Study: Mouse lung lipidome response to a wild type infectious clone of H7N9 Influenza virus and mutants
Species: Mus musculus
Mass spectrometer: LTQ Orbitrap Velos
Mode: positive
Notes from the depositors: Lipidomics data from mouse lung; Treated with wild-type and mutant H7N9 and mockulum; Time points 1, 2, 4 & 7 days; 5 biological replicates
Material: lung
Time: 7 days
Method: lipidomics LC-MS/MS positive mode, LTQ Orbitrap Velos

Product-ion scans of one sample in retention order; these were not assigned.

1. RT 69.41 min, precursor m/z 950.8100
mz <- c(933.8063, 651.5663, 653.5649, 650.5736, 602.5643, 603.5438, 652.5565, 601.5741, 915.8142)
intensity <- c(100, 16, 13, 11, 11, 10, 9, 6, 4)

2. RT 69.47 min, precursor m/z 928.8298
mz <- c(928.8207, 646.5444, 624.5348, 648.5454, 623.5737, 672.5513, 645.4861, 647.5559, 598.5566, 650.6714, 911.0042, 671.5349, 626.6167, 597.5589)
intensity <- c(100, 11, 11, 10, 5, 5, 5, 5, 2, 2, 2, 1, 1, 1)

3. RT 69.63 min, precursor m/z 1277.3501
mz <- c(355.0499, 429.1143, 430.0801, 356.1696, 357.1381, 504.1047, 281.0815, 431.1657, 503.2000, 340.9854, 505.2163, 325.1124, 342.0749, 283.0767)
intensity <- c(100, 88, 59, 58, 54, 45, 35, 34, 30, 29, 20, 19, 15, 14)

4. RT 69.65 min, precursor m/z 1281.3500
mz <- c(357.0572, 431.1488, 356.0505, 355.0705, 430.1801, 429.0765, 432.1874, 505.2149, 281.0103, 343.0577, 358.0896, 506.2191, 341.0031, 504.1971)
intensity <- c(100, 95, 79, 70, 70, 64, 54, 52, 49, 48, 45, 41, 40, 37)

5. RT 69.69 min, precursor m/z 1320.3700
mz <- c(341.0850, 1266.3140, 445.4673, 1152.0303, 1274.8274, 683.7744, 1020.4818, 371.3113, 1302.0240, 743.6891, 429.0321, 741.5088, 1261.2823, 841.6808)
intensity <- c(100, 72, 70, 61, 46, 46, 39, 37, 37, 37, 37, 36, 33, 32)

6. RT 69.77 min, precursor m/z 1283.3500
mz <- c(357.0554, 356.0490, 506.1336, 431.1284, 358.1105, 355.0962, 433.0898, 432.1054, 505.1399, 430.1213, 429.1799, 282.9985, 282.0605, 342.9943)
intensity <- c(100, 87, 86, 86, 82, 78, 66, 64, 63, 58, 54, 53, 50, 46)

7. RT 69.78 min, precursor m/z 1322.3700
mz <- c(1079.1410, 827.9756, 1263.4802, 1304.9886, 1039.4563, 1150.3071, 1262.5032, 520.1116, 1286.3843, 1273.7642, 759.8693, 1235.3839, 1280.2858, 1050.0575)
intensity <- c(100, 60, 55, 47, 44, 38, 35, 34, 32, 25, 21, 17, 15, 11)

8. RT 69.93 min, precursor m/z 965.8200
mz <- c(948.9731, 948.0426, 930.7871, 603.6707, 604.5994, 666.6315, 906.0431, 947.3431, 620.6174, 619.5220, 929.6655, 578.0138, 664.6639, 615.6350)
intensity <- c(100, 55, 31, 22, 18, 18, 17, 13, 13, 9, 9, 8, 8, 8)

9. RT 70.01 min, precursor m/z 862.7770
mz <- c(846.8429, 565.5712, 564.5530, 589.5795, 590.5411, 577.5596, 578.5577, 604.5903, 563.4969, 603.5743, 566.5586, 576.5585, 828.8065, 845.8242)
intensity <- c(100, 43, 42, 40, 38, 36, 34, 33, 32, 32, 29, 24, 18, 17)

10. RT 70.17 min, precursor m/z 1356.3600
mz <- c(356.1646, 342.1426, 1101.4547, 283.1989, 1338.7234, 432.0958, 505.1477, 506.1518, 282.3228, 431.2249, 281.0463, 355.3068, 328.9869)
intensity <- c(100, 82, 75, 71, 68, 37, 32, 32, 29, 24, 21, 21, 12)

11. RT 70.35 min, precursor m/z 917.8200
mz <- c(618.5583, 900.8152, 617.5390, 882.7872, 620.5720, 602.5696, 619.5588, 604.5948, 601.5598, 603.5840, 900.0352, 600.5757, 616.6189)
intensity <- c(100, 52, 50, 32, 29, 25, 18, 17, 11, 10, 7, 5, 3)

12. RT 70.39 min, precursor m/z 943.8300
mz <- c(925.8345, 926.8945, 898.9805, 908.9716, 618.6841, 660.5608, 348.3501, 602.7246, 616.6902, 884.9589, 615.7449, 619.6193, 898.3097, 629.7614)
intensity <- c(100, 92, 45, 40, 39, 37, 37, 36, 27, 25, 23, 23, 21, 19)

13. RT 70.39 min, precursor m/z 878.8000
mz <- c(861.8239, 579.5562, 604.5685, 578.5568, 605.5609, 577.5782, 580.5490, 603.5437, 581.5636, 623.5820, 576.5388, 602.6086, 597.5060, 599.5739)
intensity <- c(100, 77, 75, 68, 51, 50, 50, 46, 26, 21, 19, 18, 16, 13)

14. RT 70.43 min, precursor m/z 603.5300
mz <- c(265.2488, 339.2995, 321.2923, 247.2203, 529.5388, 319.2781, 320.2583, 263.2346, 266.2328, 546.5748, 528.5511, 135.0970, 264.2518, 547.5505)
intensity <- c(100, 27, 24, 23, 23, 21, 19, 18, 17, 14, 12, 11, 10, 10)

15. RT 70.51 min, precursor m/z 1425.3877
mz <- c(429.1931, 503.2643, 355.1729, 430.0908, 823.4625, 356.1288, 1393.7451, 505.5707, 653.5121, 341.0651, 1023.1976, 327.2591, 1185.2220, 316.0282)
intensity <- c(100, 45, 41, 41, 21, 21, 20, 14, 14, 13, 12, 10, 9, 9)

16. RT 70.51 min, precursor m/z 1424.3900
mz <- c(429.0892, 355.0856, 503.1480, 341.0569, 577.3589, 325.0171, 1390.0360, 415.1396, 355.8713, 1148.0585, 1344.2197, 1069.8705, 371.0280)
intensity <- c(100, 54, 51, 46, 21, 17, 14, 10, 7, 7, 7, 7, 3)

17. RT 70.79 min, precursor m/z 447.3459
mz <- c(289.0901, 141.0676, 307.2023, 99.0770, 148.9361, 431.1915)
intensity <- c(100, 70, 32, 16, 5, 5)

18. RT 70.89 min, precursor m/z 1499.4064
mz <- c(429.1091, 430.0905, 357.0631, 356.0868, 431.0787, 355.0365, 874.0377, 324.9667, 650.4579, 503.2263, 342.0684, 504.1177, 1467.2350, 415.0625)
intensity <- c(100, 50, 49, 35, 33, 29, 25, 21, 18, 18, 16, 16, 16, 14)

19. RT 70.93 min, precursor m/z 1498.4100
mz <- c(429.1207, 503.0894, 355.0590, 341.0226, 798.4652, 873.3206, 429.7734, 327.0423, 355.6681, 1303.2422, 415.0973, 325.1017, 1465.0220, 369.2278)
intensity <- c(100, 56, 51, 31, 15, 12, 9, 7, 7, 5, 5, 4, 4, 4)

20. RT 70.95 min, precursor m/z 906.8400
mz <- c(606.5907, 605.6216, 607.6011, 889.9143, 604.6268, 625.5798, 906.8314, 888.8807, 603.6262, 633.5944, 608.6078, 579.6357, 649.6014)
intensity <- c(100, 77, 68, 39, 34, 24, 19, 9, 8, 5, 5, 4, 4)

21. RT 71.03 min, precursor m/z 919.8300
mz <- c(620.5671, 619.6022, 902.9561, 604.7487, 884.9105, 603.6689, 901.8706, 602.4980, 618.6633, 617.6365, 578.5326, 621.7068, 576.8866, 637.6721)
intensity <- c(100, 34, 34, 24, 21, 18, 17, 13, 10, 9, 8, 6, 5, 5)

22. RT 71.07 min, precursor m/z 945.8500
mz <- c(945.8391, 928.9767, 928.1934, 618.5723, 646.8111, 886.8489, 689.6542, 603.6820, 885.8856, 661.5513, 910.9330, 604.5540, 577.5546, 617.9012)
intensity <- c(100, 37, 37, 20, 16, 16, 15, 15, 13, 13, 12, 12, 11, 9)

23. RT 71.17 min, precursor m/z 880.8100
mz <- c(580.5887, 579.5863, 606.6224, 581.6017, 607.6141, 578.5898, 605.6251, 863.8533, 582.5874, 577.5958, 625.5874, 604.6447, 599.5452, 583.6333)
intensity <- c(100, 88, 72, 64, 54, 53, 49, 32, 24, 22, 18, 17, 17, 13)

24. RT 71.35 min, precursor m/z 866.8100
mz <- c(593.6061, 592.6432, 579.6161, 578.6235, 567.6016, 566.6305, 565.6239, 591.6388, 849.8514, 564.6273, 577.6221, 607.6213, 606.6146, 552.6191)
intensity <- c(100, 74, 69, 57, 54, 53, 35, 21, 19, 18, 16, 13, 10, 9)

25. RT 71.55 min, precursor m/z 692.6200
mz <- c(370.3528, 371.3411, 675.6349, 369.3098, 674.7225, 657.6833, 586.6165, 676.3713)
intensity <- c(100, 74, 50, 42, 16, 7, 3, 3)

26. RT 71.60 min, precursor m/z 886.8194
mz <- c(95.0857, 601.5157, 126.1269, 184.0734, 581.5237, 167.0128, 532.5870, 102.8846, 551.2967, 835.9316, 553.2977, 254.9117, 93.9802, 777.1396)
intensity <- c(100, 83, 55, 54, 54, 52, 51, 50, 49, 48, 46, 45, 45, 43)

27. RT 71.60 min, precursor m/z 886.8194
mz <- c(869.8610, 587.5733, 886.8252, 589.6167, 869.2572, 601.5197, 629.6427, 602.5547, 603.5542, 563.5861, 628.5563, 600.5559, 604.5793, 630.6595)
intensity <- c(100, 50, 45, 31, 29, 26, 18, 17, 13, 10, 10, 8, 7, 6)

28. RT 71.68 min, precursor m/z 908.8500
mz <- c(607.6091, 608.5984, 606.5990, 609.6012, 605.5793, 891.8668, 627.5768, 625.5500, 604.5675, 580.5872, 634.6624, 579.6095, 635.6257, 581.5690)
intensity <- c(100, 99, 83, 60, 51, 32, 31, 22, 17, 8, 7, 6, 6, 4)

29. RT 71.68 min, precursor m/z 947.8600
mz <- c(930.9236, 620.6422, 929.9147, 663.4094, 632.7030, 648.9176, 913.0233, 603.5726, 619.6479, 605.6442, 604.5848, 702.4956, 649.6961, 579.5989)
intensity <- c(100, 69, 54, 45, 39, 26, 26, 24, 20, 18, 17, 13, 13, 12)

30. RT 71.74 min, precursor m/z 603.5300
mz <- c(265.2031, 339.2685, 247.1886, 321.2663, 529.5197, 135.0386, 149.0859, 319.2499, 163.1135, 547.5709, 165.0982, 263.1951, 151.1092, 323.2846)
intensity <- c(100, 30, 23, 20, 19, 9, 7, 7, 4, 4, 4, 4, 4, 3)

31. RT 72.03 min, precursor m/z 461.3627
mz <- c(289.0896, 303.1631, 141.0466, 155.0838, 307.1664, 321.1626, 99.1042, 85.0960, 443.3367, 148.9721, 113.0933, 83.0843, 444.3934, 405.2378)
intensity <- c(100, 74, 73, 45, 36, 33, 31, 25, 19, 14, 6, 6, 4, 4)

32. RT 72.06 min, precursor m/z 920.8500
mz <- c(621.6115, 620.6443, 619.6079, 605.5984, 903.9054, 604.6174, 618.5984, 607.6088, 606.6700, 617.6064, 603.5753, 622.5280, 592.6420, 647.6983)
intensity <- c(100, 91, 69, 56, 51, 39, 33, 32, 29, 10, 9, 9, 8, 7)

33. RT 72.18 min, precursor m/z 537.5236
mz <- c(520.1826, 281.1835, 504.1256, 519.4866, 225.2599, 282.1528, 521.1713, 263.2207, 239.2354, 141.1445, 297.2930, 505.2138, 169.1511, 113.1133)
intensity <- c(100, 52, 36, 25, 16, 16, 13, 12, 8, 7, 7, 7, 6, 4)

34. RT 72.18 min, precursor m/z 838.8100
mz <- c(565.5836, 821.8811, 564.5591, 779.6602, 538.5575, 537.4957, 539.5095, 653.6407, 551.5730, 821.0048, 579.5182, 563.6305, 780.6954, 791.6962)
intensity <- c(100, 70, 59, 58, 35, 34, 32, 32, 23, 22, 17, 15, 11, 11)

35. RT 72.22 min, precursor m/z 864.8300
mz <- c(565.6426, 591.6782, 563.6721, 847.9001, 564.5979, 577.6519, 590.6423, 537.6604, 846.8412, 566.4731, 593.7639, 578.5891, 579.5861, 605.6029)
intensity <- c(100, 94, 85, 77, 54, 48, 38, 30, 21, 11, 10, 8, 8, 8)

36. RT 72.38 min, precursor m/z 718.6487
mz <- c(184.0730, 100.1123, 654.8389, 651.5425)
intensity <- c(100, 6, 3, 3)

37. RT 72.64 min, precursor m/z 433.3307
mz <- c(275.0628, 289.0904, 141.0510, 127.0377, 85.0837, 320.9131, 293.1265, 307.1308, 322.8637, 148.9435, 99.0687, 415.4124, 318.8654, 416.4389)
intensity <- c(100, 100, 63, 58, 32, 31, 28, 25, 24, 20, 15, 15, 5, 5)

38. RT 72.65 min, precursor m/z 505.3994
mz <- c(487.4527, 488.4433, 283.1553, 445.4158, 460.3412, 447.3493, 282.1408, 469.4706, 417.1871, 497.4079, 281.1923, 429.4735, 193.2424, 373.2267)
intensity <- c(100, 23, 17, 16, 14, 14, 10, 10, 9, 7, 6, 5, 5, 5)

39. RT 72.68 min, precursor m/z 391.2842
mz <- c(279.1032, 148.9573, 113.0777, 166.9854, 261.1565, 373.2924)
intensity <- c(100, 94, 33, 19, 18, 10)

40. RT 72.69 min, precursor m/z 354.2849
mz <- c(103.0456, 175.0654, 337.2336, 336.3900)
intensity <- c(100, 70, 32, 7)

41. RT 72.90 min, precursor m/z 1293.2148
mz <- c(1276.4084, 1041.9158, 1234.5807, 1277.5292, 1258.4917, 1275.3795, 1040.0930, 1237.3721, 1256.1302, 929.0845, 1112.0530, 1192.2323, 1245.2195, 1236.2971)
intensity <- c(100, 43, 33, 29, 25, 24, 19, 18, 18, 17, 16, 16, 16, 15)

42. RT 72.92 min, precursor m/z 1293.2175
mz <- c(1275.2667, 1041.9149, 1233.3428, 1257.4513, 1276.1812, 1232.5195, 811.7583, 1121.4163, 546.8516, 1251.4315, 761.7931, 1081.8821, 1010.9556, 900.8197)
intensity <- c(100, 36, 32, 17, 15, 14, 13, 13, 11, 10, 8, 8, 8, 7)

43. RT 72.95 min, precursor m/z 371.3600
mz <- c(371.3586, 195.0359, 116.9680, 268.9497, 310.9971, 329.0077)
intensity <- c(100, 99, 23, 8, 5, 4)

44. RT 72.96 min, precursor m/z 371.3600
mz <- c(328.9505, 244.1657, 260.1928, 259.1860, 162.0995, 289.2428, 234.1768, 194.8906, 245.1637, 216.1070, 288.2408, 274.2192, 204.1472, 258.2612)
intensity <- c(100, 58, 43, 41, 33, 33, 32, 32, 32, 32, 30, 30, 29, 28)

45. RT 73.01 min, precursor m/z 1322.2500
mz <- c(1304.4103, 1305.4387, 1261.7003, 1273.5001, 1262.4176, 1292.8230, 1264.4812, 1258.2996, 1291.8817, 365.2482, 1260.5360, 1276.4730, 1278.2161, 1223.2631)
intensity <- c(100, 25, 24, 18, 17, 15, 14, 14, 14, 14, 11, 9, 9, 9)

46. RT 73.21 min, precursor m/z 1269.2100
mz <- c(1251.2758, 1209.2675, 1206.3777, 1107.1006, 1211.4891, 965.0280, 1207.6536, 1105.3976, 1010.4607, 1016.8254, 1238.3809, 993.7955, 1214.1367, 1128.1373)
intensity <- c(100, 29, 14, 11, 10, 9, 9, 8, 8, 8, 7, 7, 7, 7)

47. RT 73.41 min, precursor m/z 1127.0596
mz <- c(1110.1511, 1109.3912, 1108.4924, 959.9402, 1091.3524, 397.4199, 1092.3622, 1068.0615, 273.2408, 551.5267, 1082.5043, 1028.1124, 327.2313, 1039.3236)
intensity <- c(100, 65, 21, 8, 7, 6, 6, 6, 6, 5, 5, 5, 5, 5)

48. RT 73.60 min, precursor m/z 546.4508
mz <- c(447.2855, 529.3759, 528.6044, 488.4605, 486.2932, 490.4959, 489.5637, 527.8772)
intensity <- c(100, 29, 20, 4, 4, 3, 3, 3)

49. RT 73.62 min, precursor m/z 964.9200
mz <- c(691.7307, 665.7909, 578.5686, 690.7533, 579.5836, 664.7083, 663.7014, 947.9255, 577.5954, 662.7031, 607.6910, 606.6024, 689.7206, 946.9417)
intensity <- c(100, 95, 87, 67, 67, 61, 52, 39, 30, 30, 26, 20, 14, 14)

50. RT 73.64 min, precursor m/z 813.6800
mz <- c(183.9929, 795.8394, 628.7146, 795.2224, 796.8770, 753.7926)
intensity <- c(100, 47, 16, 10, 5, 4)

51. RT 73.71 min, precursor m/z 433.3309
mz <- c(289.0741, 275.0551, 141.0533, 127.0748, 320.8884, 85.1185, 293.1145, 322.8608, 307.1086, 149.0210, 415.3148, 99.0443, 318.9238, 416.2997)
intensity <- c(100, 97, 62, 54, 31, 29, 28, 23, 23, 19, 15, 13, 4, 4)

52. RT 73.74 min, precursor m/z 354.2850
mz <- c(103.0844, 175.0911, 337.2630)
intensity <- c(100, 68, 28)

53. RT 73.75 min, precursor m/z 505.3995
mz <- c(487.4316, 488.3608, 445.3377, 447.4095, 496.9635, 429.3526, 469.5067, 486.5585, 489.1157, 460.3857, 459.7451, 361.3020, 417.0815, 281.1709)
intensity <- c(100, 16, 15, 10, 10, 8, 8, 7, 6, 5, 4, 4, 4, 4)

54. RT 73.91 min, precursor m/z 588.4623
mz <- c(570.4325, 142.0177, 571.3789, 528.4014, 530.5070, 553.4036, 453.3795, 552.4108, 525.3788, 512.3246, 470.3755, 579.5477, 554.4134, 500.4569)
intensity <- c(100, 34, 28, 17, 15, 15, 8, 8, 7, 7, 5, 5, 5, 4)

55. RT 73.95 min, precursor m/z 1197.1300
mz <- c(1180.1932, 1179.1808, 1098.1145, 1022.9113, 1178.3877, 464.4914, 410.5001, 273.2950, 421.4877, 818.8733, 1137.4587, 892.9572, 1023.9005, 1001.1765)
intensity <- c(100, 57, 9, 7, 6, 6, 6, 6, 6, 5, 5, 5, 5, 5)

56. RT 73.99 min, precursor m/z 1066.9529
mz <- c(1050.1167, 1049.1117, 745.7222, 681.6710, 717.7791, 691.7385, 1009.1152, 1034.9791, 653.6042, 765.8291, 767.8685, 655.7720, 739.8026, 1031.1610)
intensity <- c(100, 80, 19, 18, 17, 12, 11, 9, 9, 8, 8, 7, 6, 6)

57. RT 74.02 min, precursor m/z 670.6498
mz <- c(652.5511, 653.5070, 429.1691, 607.5281, 635.5494, 612.5785, 553.4251, 535.5159, 625.5732, 414.3063, 425.4348, 610.6180, 411.3788, 611.4539)
intensity <- c(100, 48, 15, 14, 11, 9, 9, 8, 8, 8, 8, 7, 7, 6)

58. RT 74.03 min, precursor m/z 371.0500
mz <- c(195.0359, 116.9681, 329.0076, 310.9970, 268.9497, 371.0549, 353.0438)
intensity <- c(100, 14, 11, 10, 8, 5, 4)

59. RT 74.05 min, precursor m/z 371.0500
mz <- c(328.9889, 259.1471, 353.1320, 355.0277, 194.9771, 147.0351, 311.0441, 241.1104, 294.9516, 128.9765, 352.2808, 244.2051, 161.1034, 288.2692)
intensity <- c(100, 34, 29, 29, 20, 13, 13, 12, 12, 10, 10, 9, 8, 8)

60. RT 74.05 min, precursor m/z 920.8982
mz <- c(184.0732, 297.0614, 261.9630, 620.2530, 894.2649, 218.1642, 108.8608, 883.4855, 548.0094, 166.1066, 270.0994, 386.3689, 127.0588)
intensity <- c(100, 8, 7, 7, 7, 6, 6, 6, 6, 6, 6, 5, 5)

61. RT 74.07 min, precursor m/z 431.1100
mz <- c(98.9843, 208.9529, 210.9500, 361.0262, 320.9194, 343.0156, 318.9218)
intensity <- c(100, 39, 20, 9, 8, 5, 3)

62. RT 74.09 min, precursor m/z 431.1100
mz <- c(320.9427, 237.0879, 318.9183, 413.2884, 343.0468, 412.3798, 208.9461, 371.1157, 211.0871, 321.8330, 319.9890, 414.2610, 237.9101, 307.2987)
intensity <- c(100, 75, 62, 30, 24, 10, 9, 7, 7, 6, 5, 5, 4, 4)

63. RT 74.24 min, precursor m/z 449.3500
mz <- c(291.0995, 290.0929, 141.0773, 431.3653, 142.0792, 309.1807, 289.0895, 85.1151, 308.2259, 99.0770, 143.1296, 307.2099, 100.1053, 432.2441)
intensity <- c(100, 90, 86, 74, 64, 37, 36, 32, 26, 20, 14, 13, 12, 11)

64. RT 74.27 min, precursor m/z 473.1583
mz <- c(195.0359, 237.0829, 116.9681, 417.2198, 361.1580, 103.0754, 100.1124)
intensity <- c(100, 38, 17, 8, 5, 4, 3)

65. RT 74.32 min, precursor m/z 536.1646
mz <- c(299.0619, 281.0512, 149.0449, 415.0367, 344.9762, 359.0288, 100.1122, 167.0552, 221.0842, 223.0634, 341.0177, 326.9654, 239.0946, 147.0655)
intensity <- c(100, 79, 59, 41, 25, 17, 13, 13, 12, 10, 10, 7, 6, 5)

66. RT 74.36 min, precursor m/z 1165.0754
mz <- c(1147.3335, 1148.1880, 1146.3489, 1129.1080, 1105.9379, 1107.0614, 1108.8540, 1105.2845, 1121.6183, 737.4277, 1047.9094, 1123.1670, 1104.4248, 1033.5403)
intensity <- c(100, 35, 30, 23, 16, 14, 14, 11, 10, 9, 9, 8, 7, 6)

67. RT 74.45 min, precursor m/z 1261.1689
mz <- c(1243.2922, 1226.2548, 1244.3657, 1231.3572, 1225.2324, 1173.3220, 1199.2150, 1189.2805, 1201.5321, 1161.2498, 1131.6295, 1187.2838, 1148.1945, 935.9177)
intensity <- c(100, 21, 11, 8, 8, 7, 7, 6, 6, 6, 5, 5, 5, 4)

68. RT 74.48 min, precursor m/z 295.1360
mz <- c(277.1212, 237.1322, 259.1979, 235.0717, 149.0366, 123.1474, 253.2146, 267.2244, 221.1013, 109.1501, 278.0865, 249.2274, 159.1337, 137.0654)
intensity <- c(100, 38, 17, 11, 10, 10, 10, 9, 8, 7, 7, 6, 6, 6)

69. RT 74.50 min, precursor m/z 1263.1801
mz <- c(1246.1932, 327.2484, 1090.1929, 755.8308, 1028.0542, 421.3884, 341.4243, 477.5024, 749.8435, 1247.2452, 531.5701, 885.9272, 545.5337, 613.7488)
intensity <- c(100, 4, 4, 4, 4, 4, 4, 4, 4, 3, 3, 3, 3, 3)

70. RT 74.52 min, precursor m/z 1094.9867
mz <- c(1077.2230, 1078.0823, 1076.3353, 773.7917, 1035.2675, 1037.1334, 1067.4207, 981.2025, 1086.2712, 1063.1423, 967.9829, 820.9888, 799.8169, 518.7656)
intensity <- c(100, 90, 55, 32, 29, 19, 12, 12, 12, 12, 11, 11, 10, 10)

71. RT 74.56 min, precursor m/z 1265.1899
mz <- c(1248.2966, 1247.5581, 681.6997, 819.8818, 837.8851, 874.5997, 1024.0333, 1092.2322, 559.5477, 369.3944, 415.4510, 601.7738, 455.5137, 613.6975)
intensity <- c(100, 19, 7, 5, 5, 5, 5, 5, 4, 4, 4, 4, 4, 4)

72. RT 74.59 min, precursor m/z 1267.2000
mz <- c(1250.4072, 1249.4633, 865.0870, 1248.7913, 776.7662, 888.8202, 961.8167, 615.8493, 621.5450, 1231.3827, 963.0972, 752.8378, 421.4677, 722.5421)
intensity <- c(100, 33, 10, 10, 9, 9, 7, 7, 6, 6, 6, 6, 5, 5)

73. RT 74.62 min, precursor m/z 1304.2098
mz <- c(1287.6033, 1286.8516, 1246.4866, 1245.2755, 1261.3077, 1277.3472, 1229.2710, 1259.4690, 1260.4314, 1045.4525, 1273.9236, 1288.5391, 1247.6427, 1186.3861)
intensity <- c(100, 42, 21, 21, 20, 19, 12, 11, 11, 10, 10, 9, 9, 8)

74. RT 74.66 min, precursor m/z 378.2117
mz <- c(360.3365, 361.2318, 318.2110, 123.0744, 99.0025, 100.1280, 97.1302, 343.2483, 333.2803, 115.1037, 315.3274, 279.1859, 320.3142, 248.1248)
intensity <- c(100, 46, 23, 19, 19, 19, 18, 16, 16, 13, 11, 10, 10, 10)

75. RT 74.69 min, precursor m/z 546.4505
mz <- c(447.3123, 529.3743, 528.4910, 501.3333, 527.6177)
intensity <- c(100, 23, 22, 3, 3)

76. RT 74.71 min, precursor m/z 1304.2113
mz <- c(1286.5419, 1285.4622, 1244.3129, 1162.8771, 1216.4634, 1287.5344, 1262.2936, 1126.4633, 850.0068, 944.7045, 1258.2025, 993.9763, 1269.1846, 1274.3899)
intensity <- c(100, 49, 32, 26, 20, 20, 15, 15, 14, 14, 12, 12, 11, 11)

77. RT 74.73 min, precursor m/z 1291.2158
mz <- c(1274.3763, 1232.6266, 1256.7030, 1275.3186, 1247.4521, 1258.5122, 1273.5719, 1233.5460, 1249.5382, 1223.4618, 1264.5154, 1234.4247, 1231.3757, 1230.0206)
intensity <- c(100, 16, 14, 13, 10, 9, 7, 5, 5, 5, 5, 5, 5, 5)

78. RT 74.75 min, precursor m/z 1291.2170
mz <- c(1273.5811, 1272.8856, 1231.3818, 1263.4191, 1217.5632, 1274.4819, 1255.4124, 1147.2056, 1009.2457, 989.7352, 815.7852, 1170.6012, 1216.8273, 1190.2581)
intensity <- c(100, 44, 43, 18, 15, 15, 15, 12, 11, 10, 10, 9, 9, 9)

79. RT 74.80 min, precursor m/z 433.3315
mz <- c(275.0737, 289.1469, 141.0036, 127.0521, 320.8906, 322.9295, 85.0857, 293.2036, 307.1572, 148.9525, 415.4421, 318.9367, 416.3258, 321.8952)
intensity <- c(100, 80, 68, 59, 44, 35, 31, 29, 24, 20, 14, 8, 7, 5)

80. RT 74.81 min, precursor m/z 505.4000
mz <- c(487.4664, 488.4539, 445.3038, 447.3660, 497.1110, 416.8609, 470.4211, 431.4310, 283.2206, 469.4484, 463.4249, 448.3160, 489.4599, 282.0886)
intensity <- c(100, 26, 13, 9, 9, 7, 6, 6, 6, 6, 6, 5, 5, 5)

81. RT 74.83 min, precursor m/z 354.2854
mz <- c(103.0685, 175.0798, 337.2410)
intensity <- c(100, 70, 31)

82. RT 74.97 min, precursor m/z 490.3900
mz <- c(472.4669, 473.2790, 391.2296, 445.3745, 430.3177, 432.4041, 471.7574, 455.3643, 427.1816, 308.1228, 434.3066, 402.0543, 481.7404, 444.4257)
intensity <- c(100, 89, 75, 46, 29, 20, 19, 17, 14, 12, 11, 9, 9, 9)

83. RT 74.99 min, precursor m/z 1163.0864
mz <- c(861.9089, 889.9230, 1145.3490, 918.0704, 1146.1819)
intensity <- c(100, 99, 8, 7, 4)

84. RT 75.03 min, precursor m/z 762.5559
mz <- c(184.0734, 100.1123, 551.3284, 607.3912, 495.2664)
intensity <- c(100, 66, 10, 7, 4)

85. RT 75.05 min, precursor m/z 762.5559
mz <- c(663.5111, 183.9858, 744.7817, 745.7812, 607.4295)
intensity <- c(100, 30, 8, 8, 6)

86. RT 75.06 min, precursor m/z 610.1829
mz <- c(355.0702, 285.0099, 221.0844, 299.0620, 149.0450, 281.0515, 400.9850, 239.0950, 415.0375, 418.9955, 100.1123, 344.9769, 266.9992, 283.2637)
intensity <- c(100, 29, 26, 18, 17, 16, 13, 12, 9, 7, 6, 5, 5, 4)

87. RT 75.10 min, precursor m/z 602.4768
mz <- c(584.5430, 585.5204, 156.0920, 567.4753, 544.4215, 542.4480, 594.1482, 528.5333, 556.5786, 503.3363, 583.7888, 521.4819, 566.7086, 319.3155)
intensity <- c(100, 51, 34, 17, 16, 16, 15, 11, 10, 10, 10, 8, 8, 8)

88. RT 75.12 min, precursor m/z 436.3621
mz <- c(391.2259, 100.0913, 418.3365, 322.8965, 419.2856, 324.8783, 417.3832, 376.3302, 400.2589, 323.9381, 394.2661, 337.3445, 113.0801, 401.1819)
intensity <- c(100, 74, 29, 8, 7, 6, 4, 4, 4, 4, 4, 3, 3, 3)

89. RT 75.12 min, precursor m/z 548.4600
mz <- c(100.1123, 101.1156, 306.1411, 97.0652, 123.1170, 123.0813, 109.1006, 115.0753, 121.1009, 305.1400, 169.0840, 95.0858)
intensity <- c(100, 12, 6, 5, 4, 4, 4, 4, 3, 3, 3, 3)

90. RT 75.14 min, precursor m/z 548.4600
mz <- c(530.3929, 531.3643, 449.4595, 448.3673, 417.9337, 306.0486, 488.3615, 475.4062, 493.2987, 305.1815, 503.4604, 513.3174, 512.6199, 502.5651)
intensity <- c(100, 45, 30, 15, 13, 13, 13, 11, 9, 9, 9, 9, 8, 7)

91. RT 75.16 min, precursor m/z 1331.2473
mz <- c(1315.4283, 1314.7760, 886.9945, 1159.3228, 1165.1814, 1055.1906, 987.1226, 1091.0994, 819.0103, 851.0428, 415.4751, 532.7693, 381.4197, 559.5078)
intensity <- c(100, 18, 7, 6, 5, 5, 4, 4, 4, 4, 4, 4, 4, 4)
